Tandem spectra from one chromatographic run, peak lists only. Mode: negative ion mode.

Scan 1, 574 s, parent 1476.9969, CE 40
peakList = [(152.9949, 24), (164.1076, 3), (164.1246, 2), (214.9509, 2), (253.2175, 3), (254.9433, 6), (279.2331, 20), (280.2361, 5), (281.2487, 57), (282.2520, 15), (855.4566, 3), (856.4553, 2), (857.4729, 2), (1476.9973, 100)]

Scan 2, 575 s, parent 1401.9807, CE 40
peakList = [(96.9684, 7), (152.9950, 51), (227.2016, 11), (253.2175, 38), (255.2329, 43), (281.2487, 68), (389.2102, 9), (391.2249, 8), (417.2417, 10), (645.4521, 13), (671.4659, 29), (673.4814, 27), (699.4988, 11), (1401.9799, 100)]

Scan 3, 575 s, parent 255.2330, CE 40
peakList = [(255.2006, 2), (255.2327, 100)]

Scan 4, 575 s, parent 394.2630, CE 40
peakList = [(61.9872, 100), (99.3338, 21), (136.3599, 20), (141.5049, 18), (167.7875, 22), (204.8599, 20), (301.8026, 24)]

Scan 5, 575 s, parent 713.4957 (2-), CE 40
peakList = [(109.0184, 3), (126.1058, 3), (152.9949, 10), (159.4073, 3), (217.2994, 3), (253.2173, 26), (281.2487, 100), (282.2538, 5), (301.8064, 4), (315.3255, 3), (389.2105, 5), (417.2396, 10), (1145.7449, 8)]

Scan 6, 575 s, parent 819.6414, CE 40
peakList = [(301.8015, 37), (558.0768, 19), (568.2884, 21), (606.9773, 19), (627.5223, 100), (655.9683, 17), (759.6125, 49)]

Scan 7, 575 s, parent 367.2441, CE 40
peakList = [(62.9647, 52), (76.0280, 52), (192.8083, 50), (301.7889, 100)]

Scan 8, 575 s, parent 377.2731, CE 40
peakList = [(75.9761, 36), (177.1146, 34), (247.7366, 50), (301.7909, 100)]

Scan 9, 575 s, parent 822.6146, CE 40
peakList = [(61.9871, 100), (63.0576, 3), (207.0394, 4), (301.7973, 13), (349.9182, 4), (497.3857, 5)]

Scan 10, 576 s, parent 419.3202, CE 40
peakList = [(54.9119, 70), (59.0127, 100), (95.1274, 61), (297.8556, 75), (301.8086, 69), (315.2087, 73), (398.0149, 69)]

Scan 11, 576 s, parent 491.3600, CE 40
peakList = [(94.9346, 50), (140.9144, 47), (230.8696, 51), (244.8326, 54), (301.7872, 100), (410.9889, 56), (477.7563, 51)]

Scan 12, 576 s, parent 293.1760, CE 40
peakList = [(63.9925, 3), (71.0126, 6), (79.9562, 4), (96.9590, 19), (136.0885, 17), (177.0917, 8), (192.1156, 19), (193.1592, 43), (205.1243, 4), (220.1463, 51), (221.1545, 100), (236.1050, 72), (249.1859, 14), (293.1776, 50)]

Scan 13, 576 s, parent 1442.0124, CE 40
peakList = [(152.9951, 54), (179.1929, 5), (253.2184, 24), (267.2327, 37), (281.2489, 100), (295.2643, 9), (301.8031, 7), (417.2425, 11), (671.4663, 8), (685.4844, 20), (687.4999, 5), (699.4979, 31), (713.5131, 11), (1442.0079, 80)]

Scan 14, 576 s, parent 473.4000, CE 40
peakList = [(53.9567, 4), (270.2862, 4), (281.8623, 4), (301.7916, 7), (473.3994, 100)]

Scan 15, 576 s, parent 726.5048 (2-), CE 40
peakList = [(152.9955, 12), (201.4643, 4), (279.2323, 27), (280.2355, 5), (281.2490, 100), (282.2519, 21), (300.4628, 4), (301.7923, 8), (415.2256, 9), (417.2405, 12), (462.2963, 6), (594.3817, 7), (737.7274, 4), (1172.7823, 5)]

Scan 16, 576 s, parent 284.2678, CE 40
peakList = [(52.0108, 3), (112.1061, 4), (204.1251, 4), (284.2677, 100)]

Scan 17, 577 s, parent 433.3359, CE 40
peakList = [(55.0506, 13), (59.0127, 100), (168.2033, 12), (170.0568, 12), (256.1514, 12), (301.8065, 19)]

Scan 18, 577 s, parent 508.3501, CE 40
peakList = [(59.0127, 53), (61.9872, 100), (79.0664, 25), (131.8467, 29), (178.0883, 28), (182.9397, 29), (199.0143, 31), (218.9309, 28), (219.7958, 29), (301.7867, 46)]

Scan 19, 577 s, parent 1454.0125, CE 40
peakList = [(152.9948, 43), (253.2170, 4), (279.2330, 34), (281.2486, 91), (307.2649, 3), (415.2254, 8), (417.2411, 16), (435.2519, 4), (697.4825, 32), (699.4980, 31), (753.5104, 3), (833.4802, 3), (835.4917, 3), (1454.0109, 100)]

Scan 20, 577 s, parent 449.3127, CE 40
peakList = [(50.1967, 11), (55.6869, 14), (68.4895, 11), (100.4151, 14), (125.7876, 12), (162.2456, 11), (201.9586, 12), (252.5246, 12), (301.8021, 100), (402.6275, 14)]

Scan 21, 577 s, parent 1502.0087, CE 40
peakList = [(138.9246, 3), (152.9951, 25), (162.7875, 3), (166.8889, 4), (183.0664, 3), (214.9522, 4), (279.2332, 6), (281.2490, 79), (301.7802, 4), (305.2491, 24), (307.2660, 3), (690.5182, 4), (760.0898, 4), (1502.0094, 100)]

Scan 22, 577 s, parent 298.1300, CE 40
peakList = [(60.9738, 26), (79.9037, 5), (148.0222, 6), (166.0321, 15), (184.0148, 8), (184.0428, 100), (257.1005, 6)]

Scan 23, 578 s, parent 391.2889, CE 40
peakList = [(59.0125, 100), (301.7938, 3)]

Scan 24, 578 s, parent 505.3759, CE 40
peakList = [(56.0387, 2), (59.0125, 100), (107.8857, 2), (193.0445, 2), (301.7934, 21), (331.2649, 4), (445.3535, 9), (451.0495, 3)]

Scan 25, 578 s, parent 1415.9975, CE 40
peakList = [(152.9949, 67), (241.2172, 13), (253.2182, 36), (255.2323, 24), (267.2328, 20), (269.2496, 24), (281.2489, 88), (301.7890, 30), (671.4647, 14), (673.4819, 13), (685.4824, 11), (687.4991, 13), (699.5001, 12), (1415.9973, 100)]

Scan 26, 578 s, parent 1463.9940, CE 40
peakList = [(152.9950, 25), (192.8974, 3), (253.2168, 9), (254.9435, 5), (267.2328, 22), (281.2487, 74), (286.8496, 3), (295.2654, 6), (301.7854, 3), (622.8999, 3), (1267.1324, 3), (1463.9945, 100)]

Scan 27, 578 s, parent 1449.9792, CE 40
peakList = [(116.9827, 2), (152.9949, 26), (161.1077, 3), (253.2179, 23), (254.9442, 4), (255.2337, 5), (279.2316, 3), (281.2491, 61), (301.8006, 3), (829.4396, 5), (837.3526, 2), (857.4757, 4), (1235.9388, 3), (1449.9779, 100)]

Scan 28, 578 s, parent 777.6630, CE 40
peakList = [(56.9933, 38), (187.8296, 41), (236.1360, 44), (249.9480, 36), (258.0851, 39), (538.8719, 41), (627.5239, 100), (717.5664, 65)]

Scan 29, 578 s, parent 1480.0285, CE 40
peakList = [(152.9950, 48), (279.2330, 6), (281.2488, 98), (301.8062, 7), (305.2487, 27), (307.2639, 4), (417.2415, 16), (435.2498, 4), (441.2409, 7), (697.4797, 5), (699.4979, 32), (723.4986, 34), (725.5135, 4), (1480.0245, 100)]

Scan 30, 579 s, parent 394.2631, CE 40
peakList = [(59.0129, 33), (61.9871, 100), (167.7966, 15), (301.7894, 38)]

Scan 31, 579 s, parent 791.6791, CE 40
peakList = [(59.0125, 100), (185.8198, 6), (243.2328, 6), (500.3896, 7), (521.2202, 5), (645.0160, 6)]

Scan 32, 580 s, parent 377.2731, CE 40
peakList = [(64.9776, 20), (196.9783, 19), (212.0638, 21), (247.8915, 23), (301.7778, 100), (301.8192, 43)]

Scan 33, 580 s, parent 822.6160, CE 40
peakList = [(61.9871, 100), (172.1556, 2), (235.0650, 2), (301.7829, 4), (450.9399, 2), (489.2105, 2)]

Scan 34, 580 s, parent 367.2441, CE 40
peakList = [(207.2471, 76), (284.3518, 70), (301.7824, 100)]

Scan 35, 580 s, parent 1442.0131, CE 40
peakList = [(152.9949, 49), (253.2174, 14), (267.2332, 36), (281.2486, 100), (295.2640, 7), (403.2251, 7), (417.2412, 15), (435.2515, 3), (671.4666, 5), (685.4827, 26), (699.4985, 26), (713.5169, 5), (821.4785, 3), (1442.0116, 78)]

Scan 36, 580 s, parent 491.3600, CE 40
peakList = [(88.8956, 24), (101.8641, 26), (128.0563, 25), (301.7796, 100), (425.5011, 24)]

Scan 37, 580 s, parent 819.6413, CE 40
peakList = [(77.8880, 18), (88.9708, 17), (174.1249, 18), (277.9509, 20), (301.7964, 38), (627.5189, 100), (759.6138, 41)]

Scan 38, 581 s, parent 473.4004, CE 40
peakList = [(61.9872, 8), (84.8639, 5), (95.8805, 4), (276.9785, 5), (301.7961, 11), (311.9202, 4), (467.8266, 5), (473.4006, 100)]

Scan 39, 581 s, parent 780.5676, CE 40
peakList = [(61.9871, 100), (142.0969, 5), (223.7717, 7), (301.7889, 7), (352.7375, 6), (566.4939, 6)]

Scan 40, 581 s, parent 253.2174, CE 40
peakList = [(94.1256, 1), (253.2174, 100)]

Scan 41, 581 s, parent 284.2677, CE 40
peakList = [(60.9384, 5), (79.9736, 6), (95.8538, 6), (95.8974, 5), (95.9058, 5), (120.0316, 5), (284.2679, 100)]

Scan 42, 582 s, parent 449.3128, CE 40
peakList = [(56.1223, 41), (79.8544, 52), (131.2958, 44), (156.5973, 49), (170.1074, 48), (215.5461, 58), (293.6145, 49), (301.5727, 49), (301.7802, 100)]

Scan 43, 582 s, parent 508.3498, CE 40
peakList = [(56.6439, 20), (59.0128, 24), (61.9873, 100), (72.2276, 23), (301.7826, 50)]

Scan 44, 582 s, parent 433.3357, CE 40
peakList = [(59.0128, 100), (82.0850, 15), (204.8444, 18), (301.7765, 26), (408.7708, 19), (416.0126, 16)]

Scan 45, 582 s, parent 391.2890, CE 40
peakList = [(59.0126, 100), (301.8003, 3), (331.2681, 2)]

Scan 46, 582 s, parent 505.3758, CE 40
peakList = [(59.0126, 100), (141.1640, 3), (226.2171, 3), (301.7846, 24), (445.3539, 7)]

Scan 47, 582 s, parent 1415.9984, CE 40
peakList = [(152.9948, 57), (241.2164, 11), (253.2166, 26), (255.2322, 34), (267.2330, 27), (269.2469, 11), (281.2488, 93), (301.7927, 26), (417.2436, 12), (488.8426, 10), (659.4684, 17), (685.4708, 14), (687.4964, 13), (1416.0007, 100)]

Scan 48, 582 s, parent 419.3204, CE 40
peakList = [(59.0127, 100), (66.6246, 29), (72.6355, 35), (132.4518, 35), (176.2199, 32), (301.7931, 73)]

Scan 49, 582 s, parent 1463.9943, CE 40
peakList = [(152.9948, 25), (229.0121, 2), (253.2187, 4), (254.9448, 6), (267.2329, 24), (281.2487, 63), (295.2654, 4), (301.7868, 3), (417.2379, 4), (843.4555, 4), (857.4777, 4), (1463.9951, 100)]

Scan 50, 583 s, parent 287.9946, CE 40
peakList = [(53.9317, 4), (59.0125, 100), (61.9872, 5), (227.9736, 10), (287.9946, 7)]

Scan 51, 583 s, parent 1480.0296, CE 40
peakList = [(152.9948, 46), (281.2487, 95), (301.7667, 8), (301.8100, 14), (305.2484, 21), (309.2816, 3), (417.2408, 15), (435.2498, 5), (441.2411, 6), (699.4998, 29), (723.4987, 30), (1115.3448, 3), (1336.4368, 3), (1480.0227, 100)]

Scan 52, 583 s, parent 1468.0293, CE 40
peakList = [(152.9947, 44), (267.2360, 8), (279.2332, 25), (281.2483, 76), (293.2495, 6), (295.2643, 12), (301.7751, 18), (417.2438, 13), (697.4736, 9), (699.4956, 15), (711.4993, 16), (713.5222, 11), (1078.4286, 6), (1468.0189, 100)]

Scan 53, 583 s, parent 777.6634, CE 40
peakList = [(268.7710, 51), (271.7880, 52), (301.7729, 69), (301.8065, 63), (398.9823, 58), (627.5267, 100)]

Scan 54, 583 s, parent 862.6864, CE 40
peakList = [(204.0426, 24), (219.0658, 81), (301.7953, 100), (404.4217, 19), (545.3333, 22), (847.6564, 32), (862.6885, 58)]

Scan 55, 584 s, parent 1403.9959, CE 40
peakList = [(96.9683, 5), (152.9949, 44), (155.9983, 4), (255.2331, 100), (281.2491, 40), (301.7836, 3), (391.2258, 14), (409.2357, 4), (417.2403, 5), (525.6276, 2), (673.4836, 51), (729.5095, 6), (809.4812, 5), (1403.9912, 78)]

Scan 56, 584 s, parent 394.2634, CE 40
peakList = [(59.0127, 36), (61.9870, 100), (115.9909, 17), (301.7870, 21), (320.3165, 18)]

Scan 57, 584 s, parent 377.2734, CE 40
peakList = [(55.0112, 20), (61.9874, 19), (95.4106, 24), (95.6112, 19), (195.6416, 25), (301.7990, 100)]

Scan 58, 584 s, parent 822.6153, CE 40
peakList = [(61.9871, 100), (97.9833, 4), (182.1273, 3), (196.8337, 3), (250.1114, 4), (301.7954, 10), (601.8900, 4), (805.5980, 4)]

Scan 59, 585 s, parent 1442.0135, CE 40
peakList = [(152.9950, 51), (253.2178, 11), (255.2340, 4), (267.2331, 39), (281.2488, 100), (295.2654, 8), (301.7788, 4), (403.2256, 7), (417.2433, 14), (435.2525, 4), (671.4644, 5), (685.4810, 29), (699.4976, 26), (1442.0078, 72)]

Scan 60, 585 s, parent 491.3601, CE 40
peakList = [(83.9217, 63), (248.1742, 74), (301.7847, 100), (385.3625, 78)]

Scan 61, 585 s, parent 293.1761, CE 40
peakList = [(71.0127, 6), (79.9565, 3), (96.9590, 14), (136.0879, 16), (177.0922, 5), (192.1147, 17), (193.1590, 36), (205.1237, 5), (220.1466, 47), (221.1545, 100), (221.1795, 4), (236.1052, 70), (249.1862, 13), (293.1768, 41)]

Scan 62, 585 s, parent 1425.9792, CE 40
peakList = [(134.9829, 2), (152.9950, 25), (214.9507, 3), (253.2164, 3), (254.9442, 4), (255.2331, 79), (281.2487, 46), (301.8006, 3), (391.2251, 3), (466.1118, 2), (577.6338, 2), (759.2305, 2), (831.4568, 8), (1425.9775, 100)]

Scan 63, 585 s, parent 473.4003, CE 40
peakList = [(61.9873, 5), (78.0655, 3), (260.2659, 3), (301.8033, 4), (473.3994, 100)]

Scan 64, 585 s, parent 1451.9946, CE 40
peakList = [(152.9947, 23), (253.2174, 4), (254.9449, 6), (255.2333, 27), (257.9919, 2), (281.2145, 4), (281.2488, 60), (301.7704, 6), (301.8123, 6), (310.9701, 2), (788.6603, 2), (831.4590, 5), (857.4743, 4), (1451.9958, 100)]

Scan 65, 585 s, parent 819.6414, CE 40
peakList = [(71.9728, 11), (336.9954, 11), (627.5243, 100), (759.6165, 57)]

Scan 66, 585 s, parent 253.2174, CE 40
peakList = [(53.9163, 1), (253.2173, 100)]

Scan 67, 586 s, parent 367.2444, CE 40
peakList = [(65.0416, 65), (68.0509, 69), (102.0835, 61), (112.0870, 70), (301.7938, 100)]

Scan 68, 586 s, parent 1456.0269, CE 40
peakList = [(152.9950, 36), (281.2488, 100), (417.2411, 19), (435.2489, 5), (699.4977, 52), (755.5253, 5), (835.4967, 4), (1456.0273, 89)]

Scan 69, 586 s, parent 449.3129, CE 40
peakList = [(236.9353, 20), (237.9736, 24), (301.7838, 100), (372.6793, 23)]

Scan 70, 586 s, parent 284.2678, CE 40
peakList = [(85.0129, 4), (109.0538, 4), (142.8629, 4), (284.2675, 100)]

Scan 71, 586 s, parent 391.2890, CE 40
peakList = [(59.0126, 100), (301.7953, 3)]

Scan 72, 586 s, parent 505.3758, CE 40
peakList = [(59.0125, 100), (93.9933, 2), (175.0040, 2), (222.8529, 3), (230.7418, 2), (301.7826, 18), (301.8246, 5), (445.3564, 7)]

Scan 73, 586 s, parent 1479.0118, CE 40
peakList = [(134.9839, 3), (152.9946, 20), (254.9436, 3), (281.2485, 66), (282.2524, 21), (301.7975, 5), (417.2418, 2), (857.4742, 3), (858.4732, 6), (1479.0137, 100)]

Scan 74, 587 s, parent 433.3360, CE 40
peakList = [(56.9565, 10), (59.0126, 100), (94.9946, 10), (123.1603, 10), (200.9406, 13), (301.7869, 16), (408.7072, 12)]

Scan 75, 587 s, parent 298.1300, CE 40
peakList = [(60.9739, 35), (62.9621, 7), (77.9641, 6), (166.0323, 18), (184.0426, 100), (298.1259, 9)]

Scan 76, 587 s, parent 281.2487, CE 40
peakList = [(281.1496, 1), (281.2487, 100)]

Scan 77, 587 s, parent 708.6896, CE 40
peakList = [(61.9873, 58), (301.8037, 100), (369.8092, 22)]

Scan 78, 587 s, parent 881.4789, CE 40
peakList = [(61.9871, 100), (65.9798, 12), (80.1159, 12), (170.1232, 12), (261.9418, 15), (301.7765, 21), (301.8101, 27), (593.8500, 14), (686.0280, 16), (778.2884, 15)]

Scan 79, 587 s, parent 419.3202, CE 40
peakList = [(57.9594, 42), (59.0128, 100), (72.9705, 41), (301.7904, 76)]

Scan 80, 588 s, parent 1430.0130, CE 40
peakList = [(152.9949, 50), (253.2172, 7), (255.2330, 51), (281.2486, 100), (283.2643, 6), (391.2255, 8), (417.2416, 12), (435.2502, 3), (671.4637, 4), (673.4825, 26), (699.4984, 27), (701.5109, 3), (835.4957, 3), (1430.0118, 84)]

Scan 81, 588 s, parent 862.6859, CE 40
peakList = [(90.9302, 25), (95.0439, 23), (99.9415, 27), (190.7728, 23), (219.0666, 75), (301.7853, 100), (358.8693, 25), (641.8417, 25), (862.6805, 71)]

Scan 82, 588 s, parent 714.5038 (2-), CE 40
peakList = [(119.1463, 6), (149.6628, 7), (150.4946, 6), (152.9944, 15), (178.9550, 7), (253.2168, 11), (255.2326, 24), (281.2488, 100), (301.7993, 11), (417.2385, 12), (615.7927, 7), (883.8902, 7)]

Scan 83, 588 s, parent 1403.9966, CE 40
peakList = [(96.9685, 5), (152.9949, 46), (155.9967, 3), (255.2330, 100), (281.2487, 46), (391.2258, 19), (409.2369, 5), (417.2413, 5), (673.4823, 58), (729.5098, 6), (809.4773, 6), (1403.9946, 86)]

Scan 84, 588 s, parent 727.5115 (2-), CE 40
peakList = [(152.9950, 13), (188.0704, 3), (201.2788, 3), (211.2037, 3), (270.2224, 3), (281.2487, 100), (282.2515, 8), (301.7964, 4), (360.4422, 3), (417.2427, 12), (489.9648, 3), (595.3895, 5), (595.8937, 4), (727.5082, 5)]

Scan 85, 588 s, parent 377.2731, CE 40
peakList = [(96.8599, 26), (124.0765, 28), (301.7643, 48), (301.8073, 100)]

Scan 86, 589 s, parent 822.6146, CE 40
peakList = [(61.9871, 100), (155.1183, 3), (203.8099, 4), (216.2154, 4), (223.0396, 3), (278.1614, 3), (301.7797, 6), (406.3154, 4)]

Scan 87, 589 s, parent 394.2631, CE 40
peakList = [(61.9873, 100), (79.5545, 26), (81.1802, 23), (91.1421, 22), (282.6715, 23), (301.7892, 47), (392.4060, 25)]

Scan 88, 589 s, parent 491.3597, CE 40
peakList = [(56.9941, 50), (89.5610, 49), (109.1163, 49), (154.6321, 47), (226.6978, 64), (301.7842, 100)]

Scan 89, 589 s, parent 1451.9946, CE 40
peakList = [(134.9845, 1), (152.9949, 21), (214.9502, 2), (253.2176, 4), (254.9445, 5), (255.2331, 27), (281.2486, 59), (283.2635, 3), (301.8054, 9), (391.2301, 1), (417.2401, 2), (831.4596, 4), (857.4766, 4), (1451.9938, 100)]

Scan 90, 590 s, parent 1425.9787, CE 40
peakList = [(152.9947, 22), (180.9737, 2), (254.9447, 4), (255.2331, 67), (281.2488, 34), (301.7809, 3), (355.1686, 2), (391.2288, 4), (449.2245, 3), (509.0468, 3), (771.9107, 3), (826.8119, 3), (831.4578, 7), (1425.9806, 100)]

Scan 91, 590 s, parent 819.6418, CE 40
peakList = [(62.0324, 14), (118.9928, 17), (189.2238, 15), (301.7911, 27), (346.2338, 18), (627.5253, 100), (666.8638, 18), (723.4875, 18), (759.6183, 55)]

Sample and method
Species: Homo sapiens
Acquired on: Thermo Q Exactive HF hybrid Orbitrap
Sample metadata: strain: A549; treatment: mock infection (DMEM only); time: 4 days; material: A549 cells
Project: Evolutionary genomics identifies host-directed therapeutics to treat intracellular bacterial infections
